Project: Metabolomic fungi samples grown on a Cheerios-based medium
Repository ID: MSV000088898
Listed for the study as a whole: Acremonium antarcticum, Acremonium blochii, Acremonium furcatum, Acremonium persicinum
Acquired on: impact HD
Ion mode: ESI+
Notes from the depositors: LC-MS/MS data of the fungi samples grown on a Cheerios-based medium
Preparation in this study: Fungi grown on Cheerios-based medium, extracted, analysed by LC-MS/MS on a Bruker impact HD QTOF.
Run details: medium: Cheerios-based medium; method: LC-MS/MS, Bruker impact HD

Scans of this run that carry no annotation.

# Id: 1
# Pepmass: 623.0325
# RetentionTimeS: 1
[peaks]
{289.942, 6%}
{331.954, 8%}
{351.960, 7%}
{353.955, 4%}
{393.971, 15%}
{413.977, 10%}
{415.972, 12%}
{455.985, 15%}
{457.981, 5%}
{475.993, 17%}
{477.989, 33%}
{540.006, 83%}
{541.010, 13%}
{558.015, 30%}
{623.032, 100%}

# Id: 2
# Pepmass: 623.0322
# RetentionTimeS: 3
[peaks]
{269.937, 4%}
{287.944, 4%}
{289.943, 5%}
{331.952, 9%}
{333.950, 5%}
{351.960, 6%}
{393.972, 17%}
{413.978, 10%}
{415.971, 10%}
{455.986, 15%}
{457.983, 6%}
{475.995, 18%}
{477.989, 34%}
{540.006, 81%}
{541.009, 9%}
{558.017, 28%}
{559.017, 5%}
{623.034, 100%}

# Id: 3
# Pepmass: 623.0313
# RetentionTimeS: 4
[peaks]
{269.935, 4%}
{289.943, 5%}
{290.927, 5%}
{331.952, 8%}
{333.947, 4%}
{351.961, 8%}
{393.971, 14%}
{413.976, 11%}
{415.972, 11%}
{455.985, 14%}
{457.983, 4%}
{475.994, 16%}
{477.989, 28%}
{478.983, 4%}
{494.006, 3%}
{540.005, 78%}
{541.010, 9%}
{558.016, 27%}
{623.031, 100%}

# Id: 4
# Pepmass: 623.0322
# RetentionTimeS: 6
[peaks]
{269.939, 4%}
{289.945, 4%}
{291.937, 4%}
{331.954, 8%}
{351.960, 6%}
{393.970, 13%}
{395.969, 4%}
{413.979, 7%}
{415.973, 8%}
{455.989, 12%}
{457.984, 4%}
{475.995, 18%}
{477.990, 27%}
{540.007, 74%}
{541.008, 6%}
{558.016, 24%}
{623.032, 100%}

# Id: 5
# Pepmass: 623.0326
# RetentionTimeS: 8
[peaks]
{289.943, 6%}
{331.953, 8%}
{333.948, 4%}
{351.960, 7%}
{353.951, 4%}
{373.963, 5%}
{393.969, 16%}
{395.966, 6%}
{413.978, 13%}
{415.971, 11%}
{455.989, 16%}
{457.985, 6%}
{475.993, 17%}
{477.989, 31%}
{478.988, 5%}
{540.007, 90%}
{541.008, 11%}
{558.016, 31%}
{559.017, 4%}
{623.033, 100%}

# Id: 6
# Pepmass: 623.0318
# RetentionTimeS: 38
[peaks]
{289.944, 4%}
{291.938, 4%}
{329.958, 4%}
{331.950, 8%}
{351.959, 5%}
{393.971, 17%}
{395.967, 4%}
{413.974, 13%}
{415.970, 10%}
{455.988, 18%}
{457.980, 5%}
{475.992, 17%}
{477.990, 30%}
{478.988, 5%}
{540.005, 81%}
{541.008, 8%}
{558.016, 26%}
{623.031, 100%}

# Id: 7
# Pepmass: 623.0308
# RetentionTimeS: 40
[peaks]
{269.937, 5%}
{289.940, 5%}
{331.953, 10%}
{351.960, 10%}
{353.953, 5%}
{393.970, 18%}
{395.968, 5%}
{413.976, 11%}
{415.973, 10%}
{455.986, 15%}
{457.985, 5%}
{475.993, 17%}
{477.989, 32%}
{540.006, 87%}
{541.005, 9%}
{558.016, 25%}
{559.019, 4%}
{623.031, 100%}

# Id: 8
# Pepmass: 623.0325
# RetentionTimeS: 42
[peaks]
{289.943, 5%}
{329.957, 3%}
{331.955, 9%}
{351.960, 6%}
{352.942, 5%}
{373.967, 4%}
{393.969, 17%}
{413.980, 11%}
{415.974, 9%}
{455.987, 17%}
{457.982, 4%}
{475.993, 15%}
{477.989, 26%}
{478.992, 5%}
{540.007, 79%}
{541.008, 10%}
{558.017, 27%}
{623.033, 100%}

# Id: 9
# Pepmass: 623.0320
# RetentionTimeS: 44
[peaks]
{125.992, 4%}
{289.941, 4%}
{331.954, 8%}
{351.964, 4%}
{353.956, 6%}
{373.966, 4%}
{393.969, 19%}
{413.978, 13%}
{415.972, 9%}
{455.988, 14%}
{457.982, 5%}
{475.994, 19%}
{477.990, 36%}
{540.006, 77%}
{541.009, 13%}
{558.016, 27%}
{623.033, 100%}

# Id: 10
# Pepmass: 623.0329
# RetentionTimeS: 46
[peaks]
{289.943, 4%}
{331.954, 9%}
{351.958, 7%}
{393.971, 14%}
{413.976, 11%}
{415.975, 9%}
{455.985, 15%}
{457.980, 5%}
{475.994, 16%}
{477.989, 32%}
{478.992, 4%}
{540.006, 86%}
{541.011, 9%}
{558.018, 28%}
{559.020, 6%}
{623.033, 100%}

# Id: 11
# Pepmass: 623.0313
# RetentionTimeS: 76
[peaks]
{287.946, 5%}
{289.945, 5%}
{291.939, 4%}
{331.954, 8%}
{349.965, 4%}
{351.960, 10%}
{353.955, 4%}
{393.972, 21%}
{413.978, 10%}
{415.972, 13%}
{455.985, 16%}
{457.986, 5%}
{475.995, 19%}
{477.987, 33%}
{478.984, 6%}
{540.007, 93%}
{541.011, 11%}
{558.016, 25%}
{623.032, 100%}

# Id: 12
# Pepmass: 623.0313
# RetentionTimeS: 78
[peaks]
{269.937, 4%}
{289.944, 5%}
{291.940, 6%}
{331.955, 10%}
{351.961, 6%}
{353.956, 4%}
{393.971, 17%}
{413.977, 8%}
{415.970, 10%}
{455.987, 15%}
{457.987, 6%}
{475.995, 20%}
{477.988, 32%}
{540.006, 84%}
{541.010, 11%}
{558.017, 27%}
{559.012, 5%}
{623.032, 100%}

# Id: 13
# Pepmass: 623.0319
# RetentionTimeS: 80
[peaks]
{287.945, 4%}
{289.942, 7%}
{331.954, 9%}
{333.945, 4%}
{351.961, 6%}
{393.969, 21%}
{395.965, 4%}
{413.977, 10%}
{415.971, 11%}
{455.988, 14%}
{457.981, 6%}
{475.994, 19%}
{477.989, 34%}
{540.006, 90%}
{541.009, 8%}
{558.016, 32%}
{559.024, 5%}
{623.032, 100%}

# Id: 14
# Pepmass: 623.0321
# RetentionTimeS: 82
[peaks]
{289.944, 5%}
{331.954, 9%}
{333.947, 4%}
{351.960, 7%}
{353.957, 6%}
{393.972, 20%}
{413.977, 10%}
{415.975, 12%}
{455.988, 14%}
{457.979, 5%}
{475.992, 12%}
{477.989, 31%}
{540.007, 81%}
{541.007, 9%}
{558.013, 26%}
{623.032, 100%}

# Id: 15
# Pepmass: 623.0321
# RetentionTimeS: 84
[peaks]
{269.937, 4%}
{287.946, 4%}
{289.944, 7%}
{309.951, 4%}
{331.954, 8%}
{351.960, 7%}
{393.971, 15%}
{413.977, 8%}
{415.972, 8%}
{455.986, 13%}
{457.979, 4%}
{475.993, 18%}
{477.989, 32%}
{540.006, 89%}
{541.012, 7%}
{558.016, 22%}
{559.024, 5%}
{623.033, 100%}

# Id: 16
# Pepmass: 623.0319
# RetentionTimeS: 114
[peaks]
{269.937, 4%}
{289.941, 4%}
{331.955, 7%}
{351.960, 7%}
{353.954, 5%}
{393.972, 12%}
{413.978, 8%}
{415.971, 11%}
{455.989, 15%}
{457.988, 4%}
{475.995, 17%}
{477.989, 31%}
{540.006, 76%}
{541.005, 8%}
{558.017, 26%}
{623.033, 100%}

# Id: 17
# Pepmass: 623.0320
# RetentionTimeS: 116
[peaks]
{289.942, 6%}
{331.956, 9%}
{351.958, 8%}
{353.955, 4%}
{391.973, 4%}
{393.971, 18%}
{413.979, 10%}
{415.969, 11%}
{455.986, 14%}
{457.983, 5%}
{475.993, 20%}
{477.989, 32%}
{540.006, 82%}
{541.011, 11%}
{558.018, 22%}
{623.033, 100%}

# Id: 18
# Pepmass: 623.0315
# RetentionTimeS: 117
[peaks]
{289.944, 4%}
{291.939, 5%}
{331.956, 10%}
{351.958, 4%}
{353.958, 5%}
{393.970, 17%}
{413.976, 12%}
{415.975, 10%}
{455.987, 17%}
{457.983, 5%}
{475.992, 16%}
{477.988, 29%}
{540.006, 83%}
{541.008, 10%}
{558.015, 27%}
{623.031, 100%}

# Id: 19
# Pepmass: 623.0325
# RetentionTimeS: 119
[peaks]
{289.943, 6%}
{331.952, 11%}
{351.961, 6%}
{353.955, 4%}
{393.969, 15%}
{395.964, 4%}
{413.977, 12%}
{415.974, 11%}
{455.989, 16%}
{457.983, 7%}
{475.993, 15%}
{477.989, 28%}
{478.991, 4%}
{540.007, 78%}
{541.012, 8%}
{558.015, 24%}
{623.031, 100%}

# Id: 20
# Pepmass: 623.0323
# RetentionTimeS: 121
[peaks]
{289.943, 7%}
{329.956, 4%}
{331.953, 11%}
{351.957, 6%}
{353.954, 5%}
{393.972, 18%}
{395.966, 7%}
{413.974, 13%}
{415.971, 13%}
{455.989, 14%}
{457.984, 6%}
{475.993, 16%}
{477.989, 28%}
{540.005, 86%}
{541.010, 10%}
{558.018, 27%}
{623.033, 100%}

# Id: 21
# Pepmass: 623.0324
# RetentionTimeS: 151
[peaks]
{289.944, 5%}
{331.956, 9%}
{351.959, 5%}
{353.953, 5%}
{373.963, 5%}
{393.970, 12%}
{395.967, 5%}
{413.976, 7%}
{415.974, 11%}
{455.987, 14%}
{457.986, 6%}
{475.994, 19%}
{477.989, 28%}
{478.977, 4%}
{540.007, 82%}
{541.007, 9%}
{558.019, 23%}
{623.033, 100%}

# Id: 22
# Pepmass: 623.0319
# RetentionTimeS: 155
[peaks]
{269.937, 4%}
{289.942, 5%}
{329.956, 5%}
{331.952, 11%}
{351.961, 5%}
{373.964, 4%}
{393.971, 19%}
{395.965, 5%}
{413.975, 14%}
{415.972, 8%}
{455.987, 17%}
{457.981, 6%}
{475.995, 18%}
{477.990, 29%}
{540.005, 91%}
{541.007, 8%}
{558.016, 29%}
{623.033, 100%}

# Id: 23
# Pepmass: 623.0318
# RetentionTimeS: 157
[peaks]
{289.943, 6%}
{331.954, 10%}
{351.959, 7%}
{352.946, 4%}
{353.956, 4%}
{393.969, 20%}
{395.963, 5%}
{413.977, 11%}
{415.972, 10%}
{455.988, 16%}
{457.980, 5%}
{475.994, 17%}
{477.990, 36%}
{540.006, 77%}
{541.009, 11%}
{558.017, 27%}
{559.014, 4%}
{623.034, 100%}

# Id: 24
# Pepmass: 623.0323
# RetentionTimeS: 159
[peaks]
{289.944, 4%}
{331.956, 9%}
{351.963, 4%}
{393.969, 14%}
{413.975, 10%}
{415.973, 10%}
{455.988, 14%}
{457.984, 4%}
{475.994, 20%}
{477.988, 28%}
{540.006, 79%}
{541.007, 9%}
{558.015, 22%}
{623.032, 100%}

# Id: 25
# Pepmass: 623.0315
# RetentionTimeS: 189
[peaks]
{291.939, 5%}
{331.952, 9%}
{351.959, 9%}
{393.972, 16%}
{413.976, 13%}
{415.970, 11%}
{455.987, 14%}
{457.986, 5%}
{475.995, 18%}
{477.987, 37%}
{540.006, 82%}
{541.011, 16%}
{558.012, 27%}
{623.033, 100%}

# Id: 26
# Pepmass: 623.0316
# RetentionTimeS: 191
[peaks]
{269.934, 4%}
{289.940, 5%}
{331.953, 7%}
{333.947, 4%}
{351.961, 5%}
{393.971, 17%}
{395.965, 3%}
{413.978, 9%}
{415.970, 11%}
{455.989, 14%}
{457.983, 5%}
{475.995, 15%}
{477.988, 25%}
{540.006, 71%}
{541.006, 9%}
{558.017, 31%}
{623.031, 100%}

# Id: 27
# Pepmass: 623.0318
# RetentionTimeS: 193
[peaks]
{289.943, 7%}
{291.939, 4%}
{331.953, 6%}
{351.960, 6%}
{393.970, 14%}
{395.965, 4%}
{413.977, 12%}
{415.973, 11%}
{455.988, 18%}
{475.990, 18%}
{477.989, 27%}
{540.007, 85%}
{541.007, 11%}
{558.017, 29%}
{623.032, 100%}

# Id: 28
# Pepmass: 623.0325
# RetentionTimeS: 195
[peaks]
{125.991, 4%}
{289.944, 4%}
{331.954, 11%}
{351.959, 6%}
{373.965, 5%}
{393.970, 19%}
{413.977, 12%}
{415.972, 12%}
{455.987, 15%}
{457.987, 4%}
{475.993, 18%}
{477.989, 28%}
{540.007, 78%}
{541.008, 9%}
{558.017, 29%}
{559.023, 4%}
{623.032, 100%}

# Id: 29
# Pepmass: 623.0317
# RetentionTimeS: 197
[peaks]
{269.940, 4%}
{289.943, 5%}
{331.954, 10%}
{351.960, 6%}
{353.959, 5%}
{393.969, 21%}
{395.968, 3%}
{413.977, 10%}
{415.972, 15%}
{455.987, 17%}
{457.989, 5%}
{475.995, 17%}
{477.991, 27%}
{478.986, 4%}
{540.005, 74%}
{541.008, 10%}
{558.017, 27%}
{623.032, 100%}

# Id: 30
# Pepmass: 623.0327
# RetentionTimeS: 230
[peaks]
{289.945, 5%}
{291.937, 4%}
{331.952, 8%}
{351.959, 8%}
{353.954, 4%}
{393.969, 13%}
{413.975, 10%}
{415.972, 12%}
{455.988, 15%}
{457.982, 4%}
{475.994, 20%}
{477.990, 28%}
{540.005, 81%}
{541.008, 11%}
{558.019, 27%}
{623.032, 100%}

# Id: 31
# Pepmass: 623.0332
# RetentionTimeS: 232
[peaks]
{289.944, 5%}
{290.927, 5%}
{331.955, 7%}
{351.959, 6%}
{352.940, 4%}
{353.953, 5%}
{393.970, 15%}
{413.977, 7%}
{415.974, 9%}
{455.985, 11%}
{475.996, 14%}
{477.991, 28%}
{478.987, 5%}
{540.006, 70%}
{541.007, 7%}
{558.017, 20%}
{623.033, 100%}

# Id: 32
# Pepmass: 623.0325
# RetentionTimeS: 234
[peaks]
{290.927, 4%}
{331.954, 10%}
{351.959, 6%}
{393.969, 13%}
{413.977, 9%}
{415.973, 9%}
{455.987, 17%}
{457.982, 5%}
{475.992, 17%}
{477.990, 28%}
{478.987, 5%}
{540.006, 88%}
{541.008, 10%}
{558.016, 24%}
{623.035, 100%}

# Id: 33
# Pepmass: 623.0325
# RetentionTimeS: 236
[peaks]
{289.943, 4%}
{331.953, 4%}
{351.960, 4%}
{353.957, 4%}
{393.972, 10%}
{413.978, 9%}
{415.976, 11%}
{455.987, 11%}
{457.982, 6%}
{475.993, 18%}
{477.989, 21%}
{478.983, 4%}
{540.006, 76%}
{541.006, 7%}
{558.017, 24%}
{559.021, 4%}
{623.033, 100%}

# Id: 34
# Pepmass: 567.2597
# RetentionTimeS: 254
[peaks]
{97.064, 6%}
{99.043, 9%}
{123.041, 13%}
{123.080, 9%}
{137.094, 7%}
{149.096, 6%}
{155.106, 7%}
{177.055, 7%}
{181.083, 6%}
{195.100, 6%}
{207.065, 100%}
{208.068, 11%}
{209.077, 6%}
{245.080, 12%}
{247.097, 13%}
{267.121, 8%}
{273.111, 5%}
{289.108, 9%}
{409.202, 11%}
{427.211, 6%}
{445.220, 7%}
{567.259, 30%}

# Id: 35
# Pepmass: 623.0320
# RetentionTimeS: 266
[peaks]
{123.040, 4%}
{123.082, 4%}
{289.945, 6%}
{331.954, 8%}
{351.960, 6%}
{353.953, 4%}
{393.974, 19%}
{395.969, 5%}
{413.977, 11%}
{415.973, 9%}
{416.955, 4%}
{455.989, 12%}
{457.984, 5%}
{475.993, 15%}
{477.988, 32%}
{478.992, 6%}
{540.004, 78%}
{541.011, 12%}
{558.016, 33%}
{623.033, 100%}

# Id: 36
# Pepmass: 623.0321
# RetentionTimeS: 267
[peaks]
{97.065, 4%}
{269.937, 4%}
{289.949, 5%}
{291.938, 4%}
{329.957, 5%}
{331.956, 9%}
{333.951, 6%}
{351.961, 6%}
{373.960, 4%}
{391.976, 4%}
{393.970, 14%}
{413.977, 10%}
{415.974, 10%}
{455.985, 8%}
{457.984, 4%}
{475.993, 19%}
{477.990, 36%}
{540.006, 75%}
{541.005, 7%}
{558.016, 26%}
{559.020, 4%}
{623.032, 100%}

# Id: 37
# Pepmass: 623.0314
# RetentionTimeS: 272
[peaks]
{137.056, 4%}
{209.081, 5%}
{289.943, 5%}
{331.957, 9%}
{333.945, 4%}
{391.972, 4%}
{393.971, 14%}
{413.974, 8%}
{415.974, 10%}
{455.987, 14%}
{457.986, 4%}
{475.993, 17%}
{477.988, 31%}
{540.005, 83%}
{541.005, 7%}
{558.015, 24%}
{623.032, 100%}

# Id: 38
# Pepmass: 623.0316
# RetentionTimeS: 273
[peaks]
{267.115, 4%}
{289.947, 5%}
{331.953, 7%}
{351.960, 5%}
{393.972, 12%}
{413.973, 8%}
{415.971, 6%}
{455.986, 16%}
{475.994, 18%}
{477.990, 25%}
{478.982, 4%}
{540.006, 81%}
{541.012, 8%}
{558.016, 26%}
{623.033, 100%}

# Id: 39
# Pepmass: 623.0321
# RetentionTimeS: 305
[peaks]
{123.042, 7%}
{123.080, 4%}
{125.990, 4%}
{209.077, 4%}
{289.945, 5%}
{331.953, 9%}
{351.961, 7%}
{393.967, 8%}
{413.979, 10%}
{415.974, 13%}
{455.987, 12%}
{457.981, 4%}
{475.995, 14%}
{477.988, 27%}
{540.006, 76%}
{541.006, 10%}
{558.017, 31%}
{623.033, 100%}

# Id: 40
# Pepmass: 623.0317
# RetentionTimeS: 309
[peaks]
{123.041, 5%}
{181.084, 4%}
{269.938, 5%}
{289.945, 4%}
{331.952, 6%}
{339.138, 4%}
{351.960, 7%}
{353.959, 4%}
{393.969, 19%}
{413.980, 10%}
{415.968, 12%}
{455.987, 11%}
{457.982, 4%}
{475.994, 14%}
{477.990, 30%}
{478.992, 4%}
{540.006, 73%}
{541.005, 8%}
{558.017, 31%}
{623.033, 100%}

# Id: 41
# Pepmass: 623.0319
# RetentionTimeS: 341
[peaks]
{123.042, 5%}
{137.057, 7%}
{209.079, 5%}
{287.948, 4%}
{331.953, 13%}
{333.948, 5%}
{351.960, 6%}
{353.956, 4%}
{373.971, 4%}
{393.968, 16%}
{413.978, 11%}
{415.970, 12%}
{455.986, 14%}
{457.982, 4%}
{475.993, 16%}
{477.988, 27%}
{496.000, 4%}
{540.006, 74%}
{541.009, 11%}
{558.015, 27%}
{559.018, 4%}
{623.031, 100%}

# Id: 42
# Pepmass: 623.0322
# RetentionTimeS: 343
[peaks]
{97.063, 4%}
{123.042, 6%}
{123.080, 6%}
{137.056, 6%}
{195.099, 4%}
{209.079, 4%}
{331.953, 9%}
{335.183, 4%}
{351.960, 7%}
{353.960, 4%}
{393.969, 14%}
{395.967, 5%}
{413.975, 11%}
{415.969, 15%}
{455.987, 17%}
{457.985, 6%}
{475.996, 22%}
{477.992, 37%}
{540.005, 79%}
{541.009, 6%}
{558.016, 37%}
{623.031, 100%}

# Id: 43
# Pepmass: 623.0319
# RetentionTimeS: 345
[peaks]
{123.041, 5%}
{195.100, 6%}
{209.076, 4%}
{289.944, 5%}
{291.935, 4%}
{331.952, 6%}
{335.185, 4%}
{349.966, 4%}
{393.974, 15%}
{413.976, 13%}
{415.973, 13%}
{455.985, 8%}
{457.988, 5%}
{475.993, 16%}
{477.989, 30%}
{540.007, 81%}
{541.006, 7%}
{558.014, 34%}
{619.441, 19%}
{620.442, 38%}
{621.443, 12%}
{623.032, 100%}

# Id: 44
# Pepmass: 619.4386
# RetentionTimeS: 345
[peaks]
{123.041, 3%}
{123.080, 5%}
{209.080, 4%}
{211.095, 4%}
{255.117, 3%}
{289.951, 3%}
{311.946, 5%}
{329.157, 7%}
{331.953, 12%}
{351.959, 7%}
{373.969, 4%}
{393.970, 12%}
{413.976, 6%}
{415.973, 6%}
{455.985, 15%}
{475.993, 15%}
{477.989, 23%}
{478.986, 5%}
{540.005, 61%}
{541.006, 4%}
{558.018, 18%}
{619.438, 100%}

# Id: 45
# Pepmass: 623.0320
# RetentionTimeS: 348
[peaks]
{123.040, 5%}
{181.084, 5%}
{209.076, 4%}
{223.094, 6%}
{289.945, 4%}
{290.930, 5%}
{323.143, 4%}
{331.953, 8%}
{351.959, 7%}
{355.285, 5%}
{393.972, 12%}
{413.977, 11%}
{415.971, 9%}
{455.991, 12%}
{457.980, 6%}
{475.991, 15%}
{477.990, 35%}
{540.007, 86%}
{541.006, 8%}
{558.017, 25%}
{620.443, 6%}
{623.033, 100%}

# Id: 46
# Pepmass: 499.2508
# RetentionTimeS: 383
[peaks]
{97.065, 27%}
{111.079, 28%}
{123.041, 100%}
{123.081, 39%}
{137.057, 43%}
{137.095, 23%}
{169.088, 26%}
{179.066, 53%}
{179.105, 27%}
{181.084, 34%}
{183.063, 36%}
{193.084, 44%}
{195.097, 36%}
{197.081, 41%}
{209.077, 47%}
{221.117, 30%}
{223.094, 24%}
{237.109, 25%}
{253.101, 26%}
{253.142, 23%}
{255.119, 41%}
{309.166, 23%}

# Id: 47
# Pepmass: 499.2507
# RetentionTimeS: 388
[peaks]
{123.041, 79%}
{123.079, 39%}
{137.058, 60%}
{141.090, 26%}
{165.051, 27%}
{179.067, 37%}
{179.105, 42%}
{181.083, 100%}
{183.063, 44%}
{193.083, 52%}
{195.099, 29%}
{197.076, 25%}
{209.079, 50%}
{223.092, 32%}
{225.109, 27%}
{237.111, 71%}
{239.124, 30%}
{253.105, 42%}
{253.140, 39%}
{255.123, 50%}
{295.117, 26%}
{497.269, 27%}

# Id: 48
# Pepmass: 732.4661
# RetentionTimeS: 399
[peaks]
{123.041, 8%}
{137.056, 4%}
{181.084, 4%}
{184.073, 4%}
{193.085, 3%}
{195.099, 4%}
{197.077, 3%}
{209.077, 5%}
{223.096, 2%}
{237.111, 4%}
{251.123, 3%}
{255.119, 5%}
{267.122, 3%}
{311.146, 2%}
{313.164, 3%}
{329.160, 4%}
{385.183, 3%}
{387.199, 2%}
{674.392, 4%}
{676.408, 8%}
{730.448, 37%}
{732.465, 100%}

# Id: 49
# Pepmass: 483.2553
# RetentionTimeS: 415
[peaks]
{122.096, 100%}
{123.041, 97%}
{123.077, 31%}
{123.100, 26%}
{137.058, 49%}
{163.070, 32%}
{177.089, 29%}
{179.069, 36%}
{179.104, 39%}
{181.082, 54%}
{195.099, 47%}
{209.080, 47%}
{223.093, 50%}
{235.129, 32%}
{237.109, 78%}
{251.124, 39%}
{267.118, 26%}
{291.156, 29%}
{295.154, 43%}
{353.193, 26%}
{481.252, 41%}
{481.278, 48%}

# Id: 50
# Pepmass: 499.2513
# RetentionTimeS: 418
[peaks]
{99.044, 25%}
{123.041, 93%}
{123.080, 36%}
{137.057, 42%}
{139.072, 25%}
{177.087, 31%}
{179.068, 36%}
{179.102, 35%}
{181.084, 100%}
{193.084, 44%}
{195.098, 79%}
{197.077, 43%}
{209.078, 43%}
{223.092, 37%}
{237.112, 79%}
{253.105, 26%}
{255.121, 58%}
{269.137, 25%}
{295.153, 55%}
{311.147, 25%}
{497.262, 24%}
{499.256, 36%}

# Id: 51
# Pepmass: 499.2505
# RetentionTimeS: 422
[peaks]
{97.064, 34%}
{122.096, 70%}
{123.041, 100%}
{137.058, 50%}
{177.089, 43%}
{179.066, 44%}
{181.083, 88%}
{183.062, 33%}
{193.084, 39%}
{195.096, 45%}
{197.078, 32%}
{209.078, 51%}
{237.111, 54%}
{237.147, 32%}
{251.125, 50%}
{253.104, 39%}
{253.140, 34%}
{255.120, 59%}
{267.119, 38%}
{295.152, 57%}
{497.271, 35%}
{499.253, 36%}

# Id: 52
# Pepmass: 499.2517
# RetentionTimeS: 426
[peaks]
{121.062, 37%}
{122.096, 40%}
{123.041, 100%}
{123.080, 24%}
{137.057, 45%}
{179.067, 35%}
{181.082, 84%}
{183.062, 38%}
{195.099, 67%}
{209.079, 29%}
{223.096, 31%}
{235.129, 42%}
{237.110, 56%}
{251.087, 26%}
{251.123, 32%}
{253.139, 41%}
{255.119, 55%}
{267.119, 34%}
{295.148, 38%}
{309.166, 38%}
{369.189, 27%}
{497.264, 25%}

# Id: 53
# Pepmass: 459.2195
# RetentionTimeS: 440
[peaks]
{121.062, 12%}
{122.095, 15%}
{123.041, 38%}
{123.080, 19%}
{137.057, 21%}
{138.064, 12%}
{139.072, 9%}
{181.084, 21%}
{183.061, 19%}
{193.082, 18%}
{195.099, 15%}
{197.077, 18%}
{237.112, 9%}
{253.104, 8%}
{255.120, 20%}
{256.126, 7%}
{269.137, 20%}
{295.153, 6%}
{296.155, 7%}
{327.143, 7%}
{329.159, 10%}
{457.350, 100%}

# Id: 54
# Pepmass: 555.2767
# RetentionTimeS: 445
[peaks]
{122.096, 43%}
{123.041, 100%}
{137.056, 54%}
{179.068, 34%}
{179.105, 26%}
{181.082, 79%}
{183.063, 31%}
{193.083, 31%}
{195.098, 78%}
{197.079, 39%}
{209.079, 31%}
{211.093, 27%}
{223.092, 33%}
{237.108, 57%}
{251.125, 49%}
{255.118, 45%}
{267.120, 28%}
{295.150, 54%}
{309.131, 42%}
{311.147, 31%}
{323.150, 27%}
{329.157, 28%}

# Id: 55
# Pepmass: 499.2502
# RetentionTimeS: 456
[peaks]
{121.062, 48%}
{122.097, 52%}
{123.042, 100%}
{137.057, 42%}
{179.068, 23%}
{179.105, 32%}
{181.083, 53%}
{183.062, 25%}
{193.083, 28%}
{195.100, 27%}
{197.079, 66%}
{237.109, 51%}
{251.126, 34%}
{253.108, 25%}
{253.141, 23%}
{255.118, 43%}
{267.123, 38%}
{293.133, 34%}
{295.153, 34%}
{309.168, 36%}
{311.146, 23%}
{499.245, 27%}

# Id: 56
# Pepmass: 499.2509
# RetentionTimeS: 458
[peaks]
{121.060, 22%}
{122.097, 32%}
{123.041, 100%}
{137.056, 36%}
{165.052, 21%}
{179.067, 41%}
{179.103, 22%}
{181.081, 60%}
{195.099, 34%}
{197.078, 22%}
{209.077, 34%}
{223.093, 35%}
{235.129, 25%}
{237.109, 36%}
{251.127, 38%}
{253.107, 30%}
{255.118, 39%}
{267.119, 25%}
{281.133, 22%}
{295.153, 38%}
{309.164, 27%}
{499.250, 22%}

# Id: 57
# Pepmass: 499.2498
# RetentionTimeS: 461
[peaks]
{121.061, 45%}
{122.094, 64%}
{123.041, 99%}
{137.057, 52%}
{164.080, 26%}
{179.068, 43%}
{179.105, 29%}
{181.084, 100%}
{183.060, 41%}
{193.083, 29%}
{195.098, 52%}
{197.078, 38%}
{209.077, 41%}
{221.114, 35%}
{223.095, 53%}
{237.111, 73%}
{239.089, 33%}
{251.123, 46%}
{253.105, 35%}
{255.120, 77%}
{295.150, 37%}
{369.183, 29%}

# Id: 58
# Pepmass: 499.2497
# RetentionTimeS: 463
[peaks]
{122.097, 34%}
{123.041, 100%}
{137.058, 33%}
{163.072, 21%}
{179.067, 23%}
{181.083, 71%}
{183.063, 22%}
{193.083, 26%}
{195.099, 45%}
{197.080, 31%}
{207.098, 19%}
{209.079, 20%}
{221.114, 29%}
{223.094, 33%}
{237.109, 46%}
{251.122, 19%}
{255.120, 66%}
{267.120, 25%}
{295.147, 20%}
{369.190, 20%}
{497.267, 21%}
{499.249, 21%}

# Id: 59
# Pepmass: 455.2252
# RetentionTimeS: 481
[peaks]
{121.061, 62%}
{122.095, 84%}
{123.041, 100%}
{123.080, 36%}
{137.058, 71%}
{165.052, 38%}
{179.069, 60%}
{181.083, 82%}
{183.061, 60%}
{193.082, 69%}
{195.097, 62%}
{197.078, 40%}
{209.079, 81%}
{237.110, 46%}
{253.103, 55%}
{267.119, 96%}
{295.152, 45%}
{323.145, 59%}
{325.160, 47%}
{452.423, 38%}
{453.243, 38%}
{455.231, 70%}

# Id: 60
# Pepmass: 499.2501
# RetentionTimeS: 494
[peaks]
{121.062, 27%}
{122.096, 62%}
{123.040, 98%}
{137.056, 67%}
{138.063, 23%}
{179.069, 35%}
{181.082, 100%}
{193.084, 24%}
{195.097, 46%}
{197.077, 41%}
{209.080, 30%}
{221.115, 32%}
{223.097, 27%}
{235.130, 32%}
{237.110, 79%}
{253.105, 26%}
{255.120, 57%}
{267.120, 30%}
{295.149, 42%}
{309.166, 24%}
{497.273, 34%}
{499.254, 33%}
